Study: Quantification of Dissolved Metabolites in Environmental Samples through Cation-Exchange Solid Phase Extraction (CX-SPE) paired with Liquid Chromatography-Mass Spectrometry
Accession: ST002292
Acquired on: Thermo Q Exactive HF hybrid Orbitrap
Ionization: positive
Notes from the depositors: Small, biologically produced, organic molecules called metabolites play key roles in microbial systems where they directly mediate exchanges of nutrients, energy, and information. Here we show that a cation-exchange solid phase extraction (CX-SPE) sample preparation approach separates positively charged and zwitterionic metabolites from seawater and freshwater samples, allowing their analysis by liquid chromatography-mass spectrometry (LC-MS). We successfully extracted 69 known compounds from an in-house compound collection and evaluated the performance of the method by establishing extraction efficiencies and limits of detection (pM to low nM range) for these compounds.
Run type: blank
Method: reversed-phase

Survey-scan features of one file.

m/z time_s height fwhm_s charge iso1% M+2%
102.092 527 1.7e5 2 - - -
353.215 527 9.3e4 3 - - -
101.980 528 7.8e4 4 - - -
111.522 529 4.9e4 13 - - -
399.211 529 1.5e5 3 1 28 -
369.097 529 6.1e4 2 - - -
387.108 529 1.6e5 3 1 28 -
404.135 529 7.5e4 3 - - -
308.259 530 1.4e5 11 1 24 -
223.000 530 5.9e4 10 - - -
188.564 530 3.8e5 9 - - -
224.201 530 5.6e4 3 - - -
94.546 530 1.5e5 3 - - -
109.042 530 7.5e4 47 - - -
331.191 531 1.2e5 4 1 23 -
294.197 531 5.1e4 6 - - -
230.248 531 1.2e5 7 - - -
194.554 531 6.2e4 4 - - -
304.010 531 5.2e4 10 - - -
165.070 532 8.0e4 278 - - -
271.133 532 5.0e4 3 - - -
376.270 533 5.9e4 6 - - -
197.154 533 4.9e4 24 - - -
102.092 533 1.4e5 3 - - -
442.202 533 7.4e4 3 - - -
111.021 533 3.3e5 1 - - -
346.057 534 5.9e4 3 - - -
339.153 534 2.0e5 7 - - -
269.118 534 8.1e4 3 - - -
102.041 535 8.9e4 2 - - -
239.107 535 8.0e4 6 - - -
340.156 535 5.1e4 5 - - -
193.101 536 9.5e4 2 - - -
102.027 536 8.4e4 4 - - -
390.155 536 5.9e4 7 - - -
181.015 536 5.5e4 11 - - -
217.123 536 5.9e4 10 - - -
193.102 537 1.4e5 2 - - -
315.188 537 1.3e5 2 - - -
223.000 537 6.1e4 6 - - -
359.243 537 1.6e5 3 1 25 -
362.124 537 1.0e5 6 - - -
134.090 537 7.7e4 3 - - -
268.180 537 5.7e4 3 - - -
313.179 537 1.3e5 3 - - -
307.097 537 8.3e4 3 - - -
209.077 538 1.3e5 7 - - -
94.546 538 1.5e5 10 - - -
188.564 538 3.8e5 4 - - -
207.175 538 1.4e5 5 1 21 -
219.117 538 1.2e5 3 - - -
187.094 538 8.9e4 3 - - -
102.092 539 1.3e5 4 - - -
207.607 539 9.6e4 4 - - -
502.223 539 6.6e4 4 - - -
319.133 539 2.7e5 4 1 25 -
305.115 539 4.9e4 3 - - -
265.123 539 3.6e5 3 1 18 -
283.133 539 2.4e5 4 1 21 -
202.070 539 1.2e5 3 - - -
498.120 539 6.9e4 3 - - -
300.098 539 5.4e4 6 - - -
382.165 539 4.9e4 5 - - -
111.541 540 2.3e5 122 - - -
102.092 540 1.5e5 4 - - -
433.184 540 7.6e4 8 - - -
215.583 540 7.4e4 3 - - -
467.186 540 5.2e4 4 - - -
111.021 540 3.7e5 10 - - -
195.070 540 2.7e5 3 2 20 -
223.000 540 6.5e4 20 - - -
172.043 540 5.2e4 3 - - -
181.014 541 5.3e4 5 - - -
348.160 541 8.8e4 8 - - -
318.281 541 7.7e4 4 - - -
223.075 541 6.1e4 3 - - -
255.102 542 1.1e5 3 - - -
102.041 542 1.1e5 15 - - -
227.201 542 7.0e4 8 - - -
188.564 543 3.6e5 6 - - -
437.044 543 1.0e5 8 1 27 39
166.065 543 1.5e5 351 - - -
102.028 543 9.8e4 7 - - -
420.129 543 5.7e4 4 - - -
209.077 545 1.4e5 13 - - -
208.615 545 1.1e5 5 - - -
255.196 545 6.9e4 5 - - -
209.190 546 1.6e5 6 - - -
281.117 546 6.4e4 3 - - -
426.207 546 6.2e4 3 - - -
188.102 546 5.7e4 4 - - -
181.014 546 5.4e4 2 - - -
272.222 547 1.5e5 3 1 23 -
168.010 547 9.1e4 318 - - -
301.285 547 6.1e4 3 - - -
254.212 547 6.6e4 3 - - -
196.152 547 5.8e4 18 - - -
537.176 547 5.3e4 5 - - -
272.259 547 9.8e4 7 - - -
95.050 548 3.2e5 3 1 8 -
